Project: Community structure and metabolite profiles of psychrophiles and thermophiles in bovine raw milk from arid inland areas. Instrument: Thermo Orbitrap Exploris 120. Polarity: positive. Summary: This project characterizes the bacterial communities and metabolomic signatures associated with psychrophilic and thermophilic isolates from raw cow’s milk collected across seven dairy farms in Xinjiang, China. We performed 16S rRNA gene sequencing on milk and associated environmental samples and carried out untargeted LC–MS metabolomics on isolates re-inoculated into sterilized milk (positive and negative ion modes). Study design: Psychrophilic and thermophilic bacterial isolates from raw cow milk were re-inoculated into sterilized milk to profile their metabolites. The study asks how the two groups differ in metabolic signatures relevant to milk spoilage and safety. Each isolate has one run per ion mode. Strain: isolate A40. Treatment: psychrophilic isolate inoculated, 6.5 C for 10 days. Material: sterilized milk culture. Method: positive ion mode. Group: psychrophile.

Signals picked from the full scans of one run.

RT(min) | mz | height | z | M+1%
6.98 | 893.7226 | 2.1e5 | - | -
6.98 | 862.4334 | 2.0e5 | - | -
6.98 | 712.4914 | 2.0e5 | - | -
6.98 | 861.8313 | 1.9e5 | - | -
6.98 | 972.9484 | 1.9e5 | - | -
6.98 | 155.9940 | 1.9e5 | - | -
6.98 | 832.2426 | 1.7e5 | - | -
6.98 | 638.2168 | 1.6e5 | - | -
6.98 | 538.6206 | 1.5e5 | - | -
6.98 | 718.4499 | 1.3e5 | - | -
6.98 | 163.0393 | 1.0e5 | - | -
6.99 | 974.7752 | 2.6e5 | 1 | 89
6.99 | 111.5218 | 2.4e5 | - | -
6.99 | 212.0671 | 2.3e5 | - | -
6.99 | 858.6267 | 2.2e5 | - | -
6.99 | 899.5575 | 1.6e5 | - | -
6.99 | 784.0592 | 1.5e5 | - | -
6.99 | 371.2779 | 1.3e5 | - | -
6.99 | 457.3511 | 1.2e5 | - | -
6.99 | 859.6168 | 3.6e5 | - | -
6.99 | 172.1336 | 3.5e5 | - | -
6.99 | 561.1123 | 3.3e5 | 1 | 48
6.99 | 163.9909 | 3.0e5 | - | -
6.99 | 847.6141 | 2.6e5 | - | -
6.99 | 840.4092 | 2.5e5 | - | -
6.99 | 401.2194 | 2.5e5 | - | -
6.99 | 797.0816 | 2.1e5 | - | -
6.99 | 907.5364 | 2.0e5 | - | -
6.99 | 327.2516 | 2.0e5 | - | -
6.99 | 853.6710 | 2.0e5 | - | -
6.99 | 723.3889 | 1.8e5 | - | -
6.99 | 539.1653 | 1.7e5 | - | -
6.99 | 964.5904 | 1.7e5 | - | -
6.99 | 879.5177 | 1.4e5 | - | -
7.00 | 864.0153 | 2.8e5 | - | -
7.00 | 917.7207 | 2.2e5 | - | -
7.00 | 226.1807 | 1.8e5 | - | -
7.00 | 299.0623 | 1.8e5 | - | -
7.00 | 230.1404 | 1.8e5 | - | -
7.00 | 839.4176 | 1.8e5 | - | -
7.00 | 223.0642 | 1.6e5 | - | -
7.00 | 600.4702 | 1.6e5 | - | -
7.00 | 521.1185 | 2.7e5 | 1 | 51
7.00 | 282.1456 | 2.2e5 | - | -
7.00 | 615.1829 | 1.6e5 | - | -
7.00 | 912.7639 | 1.3e5 | - | -
7.01 | 781.9645 | 2.5e5 | - | -
7.01 | 841.6976 | 2.2e5 | - | -
7.01 | 597.3937 | 1.6e5 | - | -
7.01 | 798.3197 | 1.6e5 | - | -
7.01 | 251.9816 | 2.4e5 | - | -
7.01 | 816.5897 | 2.0e5 | - | -
7.02 | 852.0129 | 3.7e5 | - | -
7.02 | 782.9560 | 3.3e5 | - | -
7.02 | 846.6201 | 3.0e5 | - | -
7.02 | 516.2730 | 2.6e5 | - | -
7.02 | 864.4166 | 2.5e5 | - | -
7.02 | 484.4738 | 2.1e5 | - | -
7.02 | 298.2747 | 1.8e5 | - | -
7.02 | 114.0663 | 1.7e5 | - | -
7.02 | 832.4036 | 1.4e5 | - | -
7.02 | 862.6243 | 2.6e5 | - | -
7.02 | 844.0123 | 2.1e5 | - | -
7.02 | 840.4088 | 1.9e5 | - | -
7.02 | 428.3977 | 1.8e5 | - | -
7.02 | 207.0180 | 1.8e5 | - | -
7.02 | 415.3583 | 1.6e5 | - | -
7.02 | 286.3113 | 1.6e5 | - | -
7.02 | 761.5890 | 1.6e5 | - | -
7.02 | 778.5634 | 3.3e5 | - | -
7.02 | 650.5005 | 2.9e5 | - | -
7.02 | 707.0071 | 2.7e5 | - | -
7.02 | 370.2958 | 2.7e5 | - | -
7.02 | 111.5220 | 2.4e5 | - | -
7.02 | 504.1615 | 2.2e5 | - | -
7.02 | 613.4838 | 1.9e5 | - | -
7.02 | 730.5386 | 1.6e5 | - | -
7.02 | 445.1213 | 1.6e5 | - | -
7.02 | 742.4480 | 1.4e5 | - | -
7.03 | 139.0029 | 2.8e5 | - | -
7.03 | 111.0079 | 2.0e5 | - | -
7.03 | 137.1076 | 1.6e5 | - | -
7.03 | 113.0169 | 2.2e5 | - | -
7.04 | 104.1072 | 3.5e5 | - | -
7.04 | 847.4192 | 3.2e5 | - | -
7.04 | 560.3040 | 3.1e5 | - | -
7.04 | 249.1013 | 2.7e5 | - | -
7.04 | 459.3522 | 2.6e5 | - | -
7.04 | 424.0983 | 2.6e5 | - | -
7.04 | 131.5337 | 2.3e5 | - | -
7.04 | 496.4219 | 2.1e5 | - | -
7.04 | 828.3969 | 1.8e5 | - | -
7.04 | 397.4238 | 1.7e5 | - | -
7.04 | 575.4124 | 1.6e5 | - | -
7.04 | 771.5170 | 1.5e5 | - | -
7.04 | 383.7100 | 1.4e5 | - | -
7.04 | 118.5278 | 3.4e5 | - | -
7.04 | 299.3144 | 2.7e5 | - | -
7.04 | 971.2074 | 2.7e5 | - | -
7.04 | 262.1807 | 2.2e5 | - | -
